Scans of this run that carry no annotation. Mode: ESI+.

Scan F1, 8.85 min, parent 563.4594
285.246;100
545.468;78
261.220;68
563.462;62
561.435;55
335.261;55
284.228;50
286.248;46
233.231;42
561.480;34
173.133;28
243.214;28
561.510;28
269.235;27
337.266;26
264.270;25
560.556;24
407.294;23
208.137;21
561.346;21
192.135;21
560.455;21

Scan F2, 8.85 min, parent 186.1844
163.948;100

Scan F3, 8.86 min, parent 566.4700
284.224;100
285.232;98
564.466;58
262.229;53
335.253;52
323.297;49
564.438;49
261.209;46
264.272;44
563.436;44
302.233;41
171.135;36
546.434;36
93.068;34
170.117;32
226.185;32
308.213;31
547.425;31
277.245;31
139.084;28
491.385;28
191.145;27

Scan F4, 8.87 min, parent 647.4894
647.490;100
335.222;15
645.472;15
645.445;14
337.112;9
644.521;9
295.225;6
645.528;5
356.331;5
363.296;5
631.496;5
351.239;4
339.300;4
275.798;4
249.190;4
334.232;4
249.224;4
356.268;4
349.234;4
644.573;4
348.192;3
317.223;3

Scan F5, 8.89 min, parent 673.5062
673.499;100
671.486;20
394.313;14
671.547;11
335.221;9
279.231;8
378.327;6
248.170;5
516.351;5
393.305;5
453.357;5
670.519;5
378.298;5
235.182;5
391.300;4
293.227;4
391.277;4
396.345;4
171.092;4
193.095;4
273.190;4
335.103;4

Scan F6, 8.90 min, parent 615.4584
321.281;100
277.212;98
335.254;96
613.496;67
322.258;57
341.350;45
175.147;43
331.186;41
335.205;38
333.211;36
613.451;36
220.059;35
296.217;35
235.166;34
300.066;34
361.203;34
336.265;34
352.353;32
501.435;32
237.197;31
269.138;31
217.160;29

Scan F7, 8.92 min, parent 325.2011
107.080;100
323.294;52
256.267;45
184.166;42
109.102;36
213.040;31
306.320;29

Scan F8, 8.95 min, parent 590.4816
590.477;100
308.222;37
309.233;15
189.109;14
210.150;13
290.218;11
297.277;10
192.141;10
255.230;10
326.186;9
171.110;9
588.436;8
111.117;8
588.482;8
277.214;8
312.259;8
211.127;8
287.248;7
295.186;7
572.490;7
261.216;7
266.176;7

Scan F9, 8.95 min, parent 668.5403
339.290;100
493.383;70
533.408;70
533.371;47
277.218;45
229.147;43
494.380;40
269.176;34
665.574;34
666.518;32
616.482;31
323.296;28
535.361;27
534.409;25
95.087;24
254.160;23
265.247;23
633.514;23
615.499;23
665.483;19
246.220;19
278.205;19

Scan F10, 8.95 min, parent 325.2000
211.104;100
269.138;87
191.158;64
265.052;63
213.206;60
162.135;55
323.225;48
193.122;40

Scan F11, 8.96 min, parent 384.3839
111.121;100
97.068;83
102.093;54
240.231;54
117.073;53
146.106;52
176.978;48
366.385;48
293.177;47
333.341;45
232.161;42
125.095;38
211.133;38
349.322;38
184.198;37
184.176;32
241.239;27
365.295;27
310.282;26
233.232;20
366.221;18

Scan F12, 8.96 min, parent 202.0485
202.054;100
201.154;13
201.440;4

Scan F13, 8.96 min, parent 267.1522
267.154;100
249.227;18
128.105;17
249.051;17
249.153;12
222.192;10

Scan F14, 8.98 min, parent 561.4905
279.233;100
561.490;13
280.220;11
283.264;8
559.463;7
163.153;6
149.135;6
324.302;6
237.183;6
281.221;6
95.087;5
308.223;5
93.073;5
171.118;5
182.197;5
218.155;5
516.372;5
233.227;5
277.206;5
136.115;4
154.093;4
173.129;4

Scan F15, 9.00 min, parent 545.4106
545.407;100
543.366;32
165.098;27
262.169;25
133.101;22
95.088;20
543.486;20
281.214;19
300.205;18
317.172;17
255.156;17
115.081;16
189.103;16
85.071;15
297.283;15
107.086;15
203.097;15
340.300;15
319.226;14
253.182;14
255.197;14
263.164;14

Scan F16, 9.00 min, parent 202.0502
202.049;100
106.047;9

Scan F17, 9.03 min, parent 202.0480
202.052;100
156.137;15
174.053;11

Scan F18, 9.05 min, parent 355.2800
160.082;100
335.261;95
284.274;93
311.299;86
353.015;81
101.077;75
222.059;75
284.305;63
353.331;63
353.276;56
350.046;49

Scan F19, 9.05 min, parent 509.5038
254.245;100
271.279;89
310.309;76
327.326;65
311.317;49
282.273;39
101.055;37
123.081;35
219.161;33
254.207;29
121.077;28
235.156;28
166.997;27
226.198;27
246.201;27
327.353;27
507.404;27
166.167;26
229.146;25
170.089;24
237.144;24
210.163;24

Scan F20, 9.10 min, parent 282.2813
181.160;100
247.253;87
240.246;83
95.087;80
261.884;75
195.179;70
265.217;65
228.237;62
265.161;60
262.209;40
263.238;36

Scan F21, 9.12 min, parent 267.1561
251.202;100
223.208;64
233.155;39

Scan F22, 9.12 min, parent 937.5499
937.543;100
935.527;36
251.120;13
934.684;9
413.048;9
752.369;8
695.291;8
807.420;8
277.034;8
413.030;8
677.265;8
843.521;8
809.361;7
195.144;7
321.168;7
339.297;7
362.203;7
809.426;7
808.310;6
934.567;6
303.974;6
165.123;6

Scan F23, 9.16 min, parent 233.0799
233.081;100
177.079;14

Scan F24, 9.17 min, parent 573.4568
277.219;100
571.434;85
291.193;79
337.098;55
571.475;47
99.079;46
314.210;45
173.098;43
278.221;43
308.205;43
247.134;40
322.214;39
115.080;39
294.211;39
123.120;38
255.192;38
117.061;38
109.093;36
259.218;36
303.208;36
175.138;35
219.219;35

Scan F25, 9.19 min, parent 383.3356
383.335;100
312.328;70
189.125;30
381.346;30
338.346;24
287.271;20
175.106;18
313.337;17
121.094;17
165.169;15
101.083;15
128.062;14
356.352;13
118.087;13
148.048;9
346.230;8
230.159;4

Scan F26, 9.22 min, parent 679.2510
365.136;100
337.110;43
366.136;27
677.532;21
677.578;17
283.267;16
676.545;14
676.464;12
122.089;11
675.479;11
675.513;11
677.417;10
407.338;9
97.070;9
159.076;9
422.278;9
643.523;9
164.107;8
341.309;8
676.417;8
397.171;8
401.243;8

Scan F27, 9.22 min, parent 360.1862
163.074;100
105.033;30
323.224;14
163.024;13
172.127;10
358.254;10
289.237;10
164.078;10
215.122;10
221.187;5
190.906;5
340.106;5
109.102;4

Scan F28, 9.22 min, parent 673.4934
671.477;100
671.432;60
379.333;48
391.223;46
586.343;46
325.289;44
251.130;42
322.197;42
390.296;38
357.240;38
279.227;37
380.244;37
555.383;37
197.155;35
284.280;34
121.081;34
640.400;34
471.355;33
656.567;33
233.155;32
418.217;32
133.104;30

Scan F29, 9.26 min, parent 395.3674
377.329;100
225.105;50
157.101;47
99.113;42
193.198;40
124.122;38
159.120;38
377.259;38
241.190;37
213.137;35
269.225;35
160.112;31
326.269;31
93.071;30
255.197;29
275.283;29
219.186;22
199.136;22
310.350;20
339.310;14

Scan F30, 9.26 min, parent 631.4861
629.469;100
277.219;73
629.430;57
351.251;51
171.115;50
375.261;50
283.267;46
337.220;40
237.140;39
321.073;38
353.264;37
367.140;37
629.575;37
291.185;36
319.228;36
221.226;32
233.231;32
333.228;32
349.215;32
615.489;32
257.235;31
335.258;31

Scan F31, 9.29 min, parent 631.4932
631.485;100
629.479;92
629.416;41
629.314;16
615.503;16
181.069;13
317.196;13
241.223;12
339.292;11
321.296;10
292.192;10
155.149;10
208.173;10
309.272;10
226.067;10
371.279;10
509.390;10
351.148;9
376.240;9
532.411;9
109.106;9
218.127;9

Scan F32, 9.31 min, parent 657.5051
657.506;100
655.488;27
655.409;6
319.225;6
414.305;6
281.257;4
654.527;4
283.252;4
283.266;4
323.243;4
324.305;4
173.110;4
261.158;4
128.127;3
396.284;3
413.321;3
356.271;3
375.259;3
311.192;3
233.238;3
339.244;3
379.238;3

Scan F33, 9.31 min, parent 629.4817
629.478;100
349.242;19
317.217;16
627.462;13
612.435;9
592.485;9
441.331;8
337.061;7
245.128;6
331.221;6
340.299;6
199.133;6
314.279;6
95.076;6
323.165;6
622.893;6
173.131;5
259.180;5
268.216;5
276.201;5
347.201;5
514.427;5

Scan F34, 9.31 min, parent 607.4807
589.465;100
179.143;60
313.275;48
277.216;45
590.485;34
607.479;30
351.255;27
278.219;23
297.280;16
605.462;16
605.437;16
605.497;16
352.260;15
279.228;14
280.232;14
189.100;13
251.215;13
295.209;12
351.215;12
145.097;12
220.203;12
295.177;11

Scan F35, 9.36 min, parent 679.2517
365.139;100
366.143;48
337.110;46
283.267;34
676.592;20
677.449;18
677.506;12
348.247;11
677.539;11
677.632;10
676.462;9
366.108;8
675.512;8
250.139;8
364.290;8
117.093;7
367.117;7
284.263;7
676.499;7
95.089;7
367.150;7
361.162;7

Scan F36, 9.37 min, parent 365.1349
365.134;100
243.104;3
89.059;3
78.958;3
349.182;3
266.249;3
345.218;2
276.222;2
173.133;2
363.366;1

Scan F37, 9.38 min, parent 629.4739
629.467;100
615.491;23
371.085;13
277.209;12
179.141;12
627.435;11
349.214;10
333.309;9
339.282;9
417.309;9
595.271;8
457.354;8
351.251;8
125.093;7
235.159;7
627.500;7
345.175;7
317.217;7
321.301;7
269.145;7
295.249;6
364.277;6

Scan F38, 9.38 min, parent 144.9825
121.964;100
144.985;26

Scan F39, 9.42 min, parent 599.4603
599.455;100
317.210;23
297.244;11
279.226;8
447.285;5
319.223;4
320.221;4
215.158;4
318.197;4
233.182;4
403.319;3
563.366;3
239.193;3
175.133;3
115.077;3
255.175;3
273.171;3
297.174;2
545.323;2
597.473;2
299.251;2
217.187;2

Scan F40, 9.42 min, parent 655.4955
655.488;100
317.204;11
337.100;9
653.492;7
338.105;6
339.304;6
373.247;5
99.082;5
283.260;5
235.178;5
339.282;4
170.159;4
311.218;4
653.559;4
327.230;4
617.514;3
623.485;3
362.165;3
493.413;3
621.467;3
318.175;3
227.157;3

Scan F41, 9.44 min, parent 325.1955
267.124;100
269.121;93
105.068;87
270.275;82
253.247;62
161.126;59
291.165;57
237.159;21

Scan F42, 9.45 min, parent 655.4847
655.482;100
337.108;27
317.214;16
373.221;16
323.298;13
653.505;13
634.604;12
277.171;11
338.083;11
601.528;11
279.239;10
338.104;10
337.067;10
339.186;10
339.310;9
378.291;8
621.431;8
247.234;8
362.315;7
281.228;7
307.213;6
312.266;6

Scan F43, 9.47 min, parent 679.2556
365.134;100
337.106;42
283.261;34
676.530;16
367.142;13
365.074;13
677.565;13
509.418;12
677.497;12
676.601;11
284.273;11
337.035;10
338.095;8
366.127;8
151.115;8
124.094;7
545.391;7
267.165;7
308.251;7
675.476;6
99.043;6
297.206;6

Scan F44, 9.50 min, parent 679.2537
365.133;100
337.104;82
283.256;35
676.544;21
366.145;20
676.614;19
677.517;16
677.603;15
379.247;10
113.076;8
121.100;8
124.088;8
198.162;8
676.468;8
439.208;8
368.267;8
101.073;8
381.299;8
677.461;8
337.049;8
209.121;7
338.113;7

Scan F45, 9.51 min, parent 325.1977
325.201;100
161.139;10
115.067;9
323.261;8
302.072;7
323.191;7
268.240;5
323.296;5

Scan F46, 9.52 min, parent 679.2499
365.138;100
337.102;50
283.261;47
366.139;40
338.104;20
676.616;19
677.519;19
365.081;18
337.044;14
338.044;13
284.250;13
279.151;11
339.125;10
329.263;10
677.454;9
294.117;9
243.199;9
297.272;9
343.231;8
588.223;8
677.640;8
266.139;8

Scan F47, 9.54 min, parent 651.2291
337.107;100
338.109;29
323.295;20
253.178;14
339.285;13
338.082;13
649.553;11
601.512;11
337.269;10
619.521;10
313.208;8
110.035;7
618.536;7
233.173;7
241.190;7
293.193;6
649.487;6
634.584;6
135.112;6
165.170;5
617.541;5
209.161;5

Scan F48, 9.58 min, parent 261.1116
261.112;100
225.150;11
219.119;11
219.053;8

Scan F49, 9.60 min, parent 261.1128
261.110;100
218.110;17
135.113;13
207.141;11
259.240;6

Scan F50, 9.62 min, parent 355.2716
353.264;100
118.087;98
353.156;84
261.222;72
335.115;70
181.131;68
277.208;54
353.052;32

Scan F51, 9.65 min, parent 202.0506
202.048;100
178.962;9
200.193;9

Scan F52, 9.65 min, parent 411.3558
411.355;100
265.255;20
148.068;19
102.054;16
275.267;15
371.377;14
196.054;14
149.065;12
115.962;12
163.153;11
165.154;11
395.281;10
173.128;10
322.209;10
409.344;10
409.317;9
149.136;9
201.162;8
120.074;8
257.112;8
204.185;8
407.316;7

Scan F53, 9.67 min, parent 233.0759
233.077;100
191.130;4

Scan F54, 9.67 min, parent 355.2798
355.278;100
209.117;18
265.226;14
353.195;13
223.120;12
337.249;11

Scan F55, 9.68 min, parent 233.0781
233.075;100
90.968;10
207.128;8
195.084;8
197.157;8

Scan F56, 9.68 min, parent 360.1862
163.077;100
163.055;21
163.022;19
105.028;18
164.081;15
77.024;15
240.063;14
105.072;13
358.244;9
344.099;6
207.156;4

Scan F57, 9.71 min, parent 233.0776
207.124;100
231.145;96
101.083;69
160.160;69

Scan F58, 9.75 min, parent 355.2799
355.283;100
222.042;20
353.291;15
211.100;9
298.285;9
192.176;7
310.312;5
223.071;4

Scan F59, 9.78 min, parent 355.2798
355.279;100
100.077;7
341.243;7
353.304;7
341.420;4
353.079;3

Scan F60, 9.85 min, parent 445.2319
443.335;100
324.808;43
177.025;40
319.115;40
374.316;38
179.074;37
389.130;37
303.216;31
303.244;25
443.251;25
358.345;15

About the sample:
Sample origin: Homo sapiens
Instrument: maXis
Study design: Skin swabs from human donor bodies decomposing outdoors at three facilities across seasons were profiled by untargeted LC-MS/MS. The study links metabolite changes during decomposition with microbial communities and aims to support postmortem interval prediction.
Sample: material: skin swab; treatment: decomposition of donor body outdoors; method: reverse phase C18, positive ESI, maXis II; extract: 80% methanol; clinical group: deceased
Dataset: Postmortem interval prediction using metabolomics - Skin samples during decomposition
